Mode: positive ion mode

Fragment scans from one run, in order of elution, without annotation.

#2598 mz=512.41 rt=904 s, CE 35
{327.23, 1000}  {495.07, 452}  {494.44, 45}  {177.17, 16}  {221.08, 14}  {309.26, 10}

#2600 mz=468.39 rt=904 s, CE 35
{451.00, 1000}  {283.18, 894}  {177.14, 15}

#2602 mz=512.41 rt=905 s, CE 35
{327.24, 1000}  {495.03, 553}  {177.12, 14}  {221.16, 13}

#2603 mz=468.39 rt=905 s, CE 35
{451.06, 1000}  {283.21, 825}  {177.12, 12}

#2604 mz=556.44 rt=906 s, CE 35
{371.19, 1000}  {539.07, 329}  {177.19, 23}  {265.16, 18}  {283.22, 15}  {353.11, 13}  {221.10, 12}  {327.23, 10}

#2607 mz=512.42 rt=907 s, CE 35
{327.19, 1000}  {495.03, 569}  {177.16, 15}  {221.03, 12}

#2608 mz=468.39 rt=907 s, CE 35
{451.01, 1000}  {283.21, 835}  {177.18, 12}

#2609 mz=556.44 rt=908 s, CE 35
{371.21, 1000}  {539.02, 340}  {177.13, 18}  {353.18, 13}  {327.25, 13}  {221.12, 12}  {265.15, 11}  {283.31, 10}

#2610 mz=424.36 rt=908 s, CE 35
{407.00, 1000}  {239.16, 278}

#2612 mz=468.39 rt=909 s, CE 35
{451.01, 1000}  {283.19, 737}  {177.20, 13}

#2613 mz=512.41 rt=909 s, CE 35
{327.20, 1000}  {495.05, 585}  {177.06, 15}  {221.02, 13}

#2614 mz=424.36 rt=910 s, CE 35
{407.02, 1000}  {239.15, 267}

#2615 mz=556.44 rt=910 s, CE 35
{371.22, 1000}  {539.10, 348}  {177.19, 25}  {265.12, 19}  {327.19, 17}  {283.29, 12}  {353.16, 11}  {221.10, 10}

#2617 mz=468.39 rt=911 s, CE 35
{451.05, 1000}  {283.24, 723}

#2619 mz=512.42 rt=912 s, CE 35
{327.21, 1000}  {495.12, 536}  {494.47, 55}  {177.10, 15}  {283.34, 13}  {221.08, 11}

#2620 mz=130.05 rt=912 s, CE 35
{83.94, 1000}  {102.01, 25}

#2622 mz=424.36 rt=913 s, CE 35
{407.04, 1000}  {239.22, 229}

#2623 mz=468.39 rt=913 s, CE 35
{451.10, 1000}  {283.18, 730}  {450.49, 151}

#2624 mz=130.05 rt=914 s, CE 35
{83.98, 1000}  {102.09, 21}

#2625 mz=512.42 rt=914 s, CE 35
{327.20, 1000}  {495.02, 565}  {221.13, 14}  {239.24, 13}  {177.18, 12}

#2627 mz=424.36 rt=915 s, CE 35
{407.01, 1000}  {239.15, 214}

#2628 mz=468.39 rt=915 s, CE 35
{451.10, 1000}  {283.18, 763}  {450.50, 104}  {177.12, 15}

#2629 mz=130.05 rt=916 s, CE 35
{84.00, 1000}  {102.02, 20}

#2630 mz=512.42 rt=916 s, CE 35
{327.19, 1000}  {495.08, 698}  {221.01, 17}  {177.04, 13}  {239.21, 11}  {283.17, 10}

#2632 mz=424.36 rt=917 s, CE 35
{407.06, 1000}  {239.15, 208}

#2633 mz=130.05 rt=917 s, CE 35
{83.95, 1000}  {102.10, 22}

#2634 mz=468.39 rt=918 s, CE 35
{451.05, 1000}  {283.14, 654}  {177.11, 14}

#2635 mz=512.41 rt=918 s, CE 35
{495.11, 1000}  {327.19, 997}  {177.01, 16}  {309.23, 14}  {221.00, 12}

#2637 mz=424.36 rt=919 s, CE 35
{407.02, 1000}  {239.12, 218}

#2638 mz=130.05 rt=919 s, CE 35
{83.94, 1000}  {102.08, 18}

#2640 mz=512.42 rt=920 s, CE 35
{495.17, 1000}  {327.14, 873}  {177.17, 19}  {221.12, 16}  {300.97, 11}

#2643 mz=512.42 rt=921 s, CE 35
{495.10, 1000}  {327.30, 836}  {177.07, 17}  {309.00, 16}  {301.08, 14}  {221.15, 11}

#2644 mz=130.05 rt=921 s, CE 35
{84.00, 1000}  {102.03, 25}

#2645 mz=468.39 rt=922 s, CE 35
{451.12, 1000}  {283.19, 446}  {450.50, 144}

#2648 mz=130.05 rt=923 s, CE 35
{83.93, 1000}  {101.97, 23}

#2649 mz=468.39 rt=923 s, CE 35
{451.12, 1000}  {283.15, 372}

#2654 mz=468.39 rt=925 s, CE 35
{451.09, 1000}  {283.21, 382}

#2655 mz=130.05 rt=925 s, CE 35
{83.99, 1000}  {101.92, 20}

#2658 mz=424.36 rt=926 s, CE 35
{407.11, 1000}  {239.23, 103}

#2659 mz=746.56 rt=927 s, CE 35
{547.19, 1000}  {729.02, 96}  {503.27, 42}  {309.03, 37}  {459.18, 28}  {265.07, 23}  {353.09, 22}  {397.06, 19}  {441.06, 19}  {529.18, 16}  {221.04, 12}  {327.27, 11}  {415.21, 10}

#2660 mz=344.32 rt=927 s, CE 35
{106.02, 1000}  {283.34, 962}  {326.33, 330}  {327.17, 62}  {276.04, 18}  {116.10, 15}  {308.23, 14}

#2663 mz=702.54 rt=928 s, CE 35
{503.19, 1000}  {685.04, 102}  {459.28, 34}  {265.17, 33}  {415.17, 33}  {309.01, 22}  {221.08, 21}  {485.10, 19}  {397.28, 17}  {371.23, 16}  {353.26, 15}  {283.20, 11}

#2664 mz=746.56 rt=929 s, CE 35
{547.16, 1000}  {729.22, 103}  {503.26, 46}  {459.15, 36}  {309.01, 30}  {397.16, 29}  {353.08, 25}  {265.10, 23}  {441.17, 19}  {529.14, 16}  {728.40, 12}  {371.18, 12}  {415.22, 11}  {327.33, 11}

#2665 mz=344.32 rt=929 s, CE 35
{106.14, 1000}  {283.32, 989}  {326.39, 307}  {327.25, 40}  {275.99, 27}  {298.46, 17}  {116.04, 13}  {312.85, 11}

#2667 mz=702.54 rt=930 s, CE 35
{503.20, 1000}  {685.06, 103}  {459.25, 35}  {309.10, 33}  {415.26, 33}  {265.08, 25}  {353.07, 18}  {221.04, 17}  {397.18, 16}  {485.19, 16}  {371.21, 11}

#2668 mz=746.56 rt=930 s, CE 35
{547.15, 1000}  {729.24, 97}  {503.25, 52}  {353.06, 36}  {459.28, 31}  {309.09, 26}  {397.09, 26}  {441.17, 19}  {265.13, 18}  {728.64, 16}  {529.18, 13}  {327.16, 11}

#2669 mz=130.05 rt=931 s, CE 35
{83.97, 1000}  {102.05, 25}

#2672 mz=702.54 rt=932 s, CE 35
{503.24, 1000}  {685.10, 112}  {459.31, 35}  {265.02, 33}  {415.28, 32}  {309.04, 31}  {353.22, 25}  {397.24, 22}  {485.11, 17}  {221.20, 16}

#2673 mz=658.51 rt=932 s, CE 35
{459.21, 1000}  {641.05, 115}  {371.30, 34}  {415.28, 33}  {265.15, 27}  {353.23, 20}  {221.08, 18}  {309.25, 17}  {441.21, 16}  {327.34, 10}

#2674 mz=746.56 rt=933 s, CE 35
{547.19, 1000}  {729.14, 126}  {459.35, 42}  {503.24, 37}  {309.12, 32}  {353.18, 30}  {529.11, 21}  {264.99, 21}  {441.12, 21}  {397.19, 18}  {221.03, 12}  {371.25, 11}

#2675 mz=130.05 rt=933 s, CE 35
{83.95, 1000}  {102.03, 23}

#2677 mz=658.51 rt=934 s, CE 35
{459.31, 1000}  {641.03, 112}  {371.27, 34}  {415.23, 32}  {265.11, 28}  {221.12, 24}  {353.24, 19}  {309.29, 17}  {441.14, 15}  {327.26, 11}

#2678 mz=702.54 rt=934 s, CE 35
{503.23, 1000}  {685.24, 116}  {415.24, 36}  {459.34, 35}  {309.20, 29}  {265.15, 26}  {353.15, 21}  {397.15, 17}  {485.18, 17}  {221.11, 16}  {684.43, 15}  {371.29, 11}

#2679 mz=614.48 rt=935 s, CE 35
{415.17, 1000}  {597.26, 135}  {596.65, 33}  {327.25, 29}  {371.32, 28}  {221.10, 25}  {309.12, 25}  {397.19, 23}  {265.00, 16}  {177.21, 15}

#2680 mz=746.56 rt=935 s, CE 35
{547.20, 1000}  {729.00, 123}  {503.32, 36}  {459.28, 35}  {353.25, 34}  {309.05, 29}  {265.12, 26}  {397.15, 22}  {441.05, 20}  {221.06, 14}  {529.09, 12}  {415.18, 10}

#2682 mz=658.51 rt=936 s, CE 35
{459.24, 1000}  {641.18, 117}  {415.28, 33}  {371.41, 30}  {265.05, 25}  {353.08, 23}  {309.13, 22}  {221.13, 21}  {441.09, 17}  {327.25, 11}

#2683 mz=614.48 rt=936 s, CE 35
{415.20, 1000}  {597.22, 126}  {596.58, 31}  {327.27, 28}  {221.07, 23}  {371.34, 21}  {309.23, 18}  {265.09, 15}  {397.22, 14}  {177.11, 13}

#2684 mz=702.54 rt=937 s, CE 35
{503.28, 1000}  {685.17, 128}  {459.23, 36}  {415.16, 34}  {309.06, 27}  {265.05, 25}  {353.23, 23}  {221.03, 22}  {397.09, 18}  {485.12, 18}  {684.44, 11}  {327.23, 11}  {283.18, 11}  {371.15, 10}

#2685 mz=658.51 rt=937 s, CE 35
{459.23, 1000}  {460.18, 380}  {641.07, 157}  {642.19, 85}  {415.22, 31}  {371.20, 30}  {265.14, 26}  {353.10, 22}  {221.04, 20}  {309.18, 19}  {441.06, 15}  {372.34, 14}  {416.29, 14}

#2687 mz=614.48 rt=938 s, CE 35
{415.16, 1000}  {597.04, 169}  {327.33, 32}  {371.21, 26}  {265.13, 24}  {221.16, 21}  {309.19, 20}  {177.16, 13}  {397.27, 12}

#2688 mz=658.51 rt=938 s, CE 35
{459.24, 1000}  {641.25, 129}  {415.30, 35}  {371.33, 31}  {265.15, 24}  {221.12, 21}  {353.18, 20}  {640.56, 20}  {309.20, 20}  {441.13, 15}  {327.35, 11}

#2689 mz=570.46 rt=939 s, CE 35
{371.21, 1000}  {553.06, 210}  {177.06, 24}  {283.26, 18}  {265.09, 18}  {327.33, 14}  {353.26, 12}  {221.13, 10}

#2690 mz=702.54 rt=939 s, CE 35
{503.22, 1000}  {685.05, 161}  {459.27, 40}  {415.21, 34}  {309.09, 26}  {265.15, 22}  {353.13, 21}  {221.00, 20}  {397.17, 19}  {485.18, 16}  {327.23, 11}

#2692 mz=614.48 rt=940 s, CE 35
{415.19, 1000}  {597.20, 185}  {327.24, 31}  {221.10, 23}  {309.11, 23}  {371.23, 20}  {265.13, 17}  {397.17, 16}  {596.50, 16}  {177.17, 10}

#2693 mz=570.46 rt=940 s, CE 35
{371.18, 1000}  {553.04, 218}  {283.29, 21}  {177.22, 20}  {327.27, 19}  {265.11, 18}  {353.20, 12}  {221.16, 12}

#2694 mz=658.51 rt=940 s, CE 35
{459.17, 1000}  {641.21, 147}  {371.33, 33}  {415.31, 32}  {309.05, 26}  {640.47, 25}  {265.12, 25}  {353.07, 23}  {221.07, 21}  {441.25, 14}

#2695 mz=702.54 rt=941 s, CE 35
{503.21, 1000}  {685.18, 145}  {459.25, 46}  {415.20, 38}  {309.05, 34}  {353.22, 30}  {397.23, 25}  {265.15, 19}  {221.14, 19}  {485.12, 12}

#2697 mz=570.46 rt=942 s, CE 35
{371.21, 1000}  {553.13, 208}  {177.17, 25}  {283.31, 18}  {265.19, 18}  {327.31, 14}  {221.14, 13}  {353.25, 11}

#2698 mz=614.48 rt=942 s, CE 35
{415.22, 1000}  {597.13, 192}  {327.22, 30}  {596.50, 27}  {371.39, 24}  {221.11, 18}  {265.06, 18}  {309.13, 17}  {397.14, 14}  {177.16, 11}

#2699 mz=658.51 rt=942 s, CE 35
{459.18, 1000}  {641.06, 168}  {371.24, 32}  {415.22, 30}  {265.16, 24}  {309.09, 24}  {221.04, 21}  {353.06, 20}  {441.20, 20}  {327.26, 10}

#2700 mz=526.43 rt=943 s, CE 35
{327.19, 1000}  {509.03, 378}  {177.17, 18}  {221.08, 15}

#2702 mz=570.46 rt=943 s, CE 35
{371.24, 1000}  {553.07, 217}  {177.15, 24}  {327.33, 23}  {283.23, 19}  {552.47, 18}  {265.13, 16}  {353.05, 15}  {221.18, 12}

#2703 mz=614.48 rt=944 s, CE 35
{415.22, 1000}  {597.10, 210}  {371.24, 28}  {327.27, 27}  {309.21, 23}  {221.18, 20}  {265.18, 18}  {397.08, 14}  {177.10, 12}

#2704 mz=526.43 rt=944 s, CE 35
{327.20, 1000}  {509.01, 398}  {177.06, 17}  {221.11, 12}  {283.29, 12}  {239.24, 11}

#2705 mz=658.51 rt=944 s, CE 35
{459.21, 1000}  {641.07, 135}  {415.29, 36}  {371.32, 34}  {353.13, 26}  {265.21, 23}  {309.16, 23}  {221.13, 20}  {441.14, 16}

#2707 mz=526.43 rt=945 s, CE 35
{327.24, 1000}  {509.05, 425}  {177.17, 16}  {221.17, 14}  {239.26, 10}

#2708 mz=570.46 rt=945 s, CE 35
{371.20, 1000}  {553.03, 287}  {177.06, 23}  {327.27, 20}  {221.09, 18}  {283.24, 17}  {265.03, 16}  {353.20, 13}

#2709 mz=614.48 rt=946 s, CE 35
{415.16, 1000}  {597.28, 198}  {596.62, 41}  {371.31, 31}  {327.32, 27}  {221.12, 22}  {309.09, 22}  {265.01, 19}  {397.32, 12}  {177.03, 10}

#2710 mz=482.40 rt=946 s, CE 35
{283.21, 1000}  {464.98, 928}  {177.18, 19}

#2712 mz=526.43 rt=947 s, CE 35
{327.18, 1000}  {509.03, 450}  {221.07, 15}  {177.20, 15}  {239.11, 11}

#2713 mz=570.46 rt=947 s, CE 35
{371.24, 1000}  {553.01, 273}  {283.24, 24}  {177.20, 22}  {327.31, 17}  {265.25, 15}  {353.10, 14}  {221.14, 13}

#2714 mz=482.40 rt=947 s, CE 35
{283.20, 1000}  {465.01, 933}  {177.08, 17}

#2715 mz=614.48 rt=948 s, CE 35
{415.11, 1000}  {597.07, 232}  {371.34, 26}  {309.14, 24}  {327.24, 24}  {221.10, 21}  {265.16, 16}  {397.13, 15}  {177.12, 12}

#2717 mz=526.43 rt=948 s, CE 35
{327.23, 1000}  {509.02, 464}  {177.17, 15}  {221.22, 12}  {239.21, 10}

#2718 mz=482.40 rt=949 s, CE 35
{283.16, 1000}  {465.10, 886}  {464.49, 105}  {177.19, 19}

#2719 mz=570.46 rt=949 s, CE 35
{371.22, 1000}  {553.07, 280}  {177.24, 21}  {283.32, 19}  {265.18, 16}  {327.36, 15}  {353.20, 12}  {221.17, 11}

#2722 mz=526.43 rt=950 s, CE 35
{327.17, 1000}  {509.01, 521}  {221.26, 15}  {177.07, 14}

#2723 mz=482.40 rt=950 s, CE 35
{283.19, 1000}  {464.99, 958}  {177.12, 16}

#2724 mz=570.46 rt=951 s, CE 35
{371.24, 1000}  {553.03, 281}  {177.15, 19}  {283.28, 18}  {327.31, 17}  {265.16, 16}  {221.14, 15}  {353.18, 11}

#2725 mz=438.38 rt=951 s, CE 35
{420.97, 1000}  {239.13, 377}

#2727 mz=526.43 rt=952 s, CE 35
{327.22, 1000}  {509.08, 509}  {177.12, 15}  {221.20, 15}
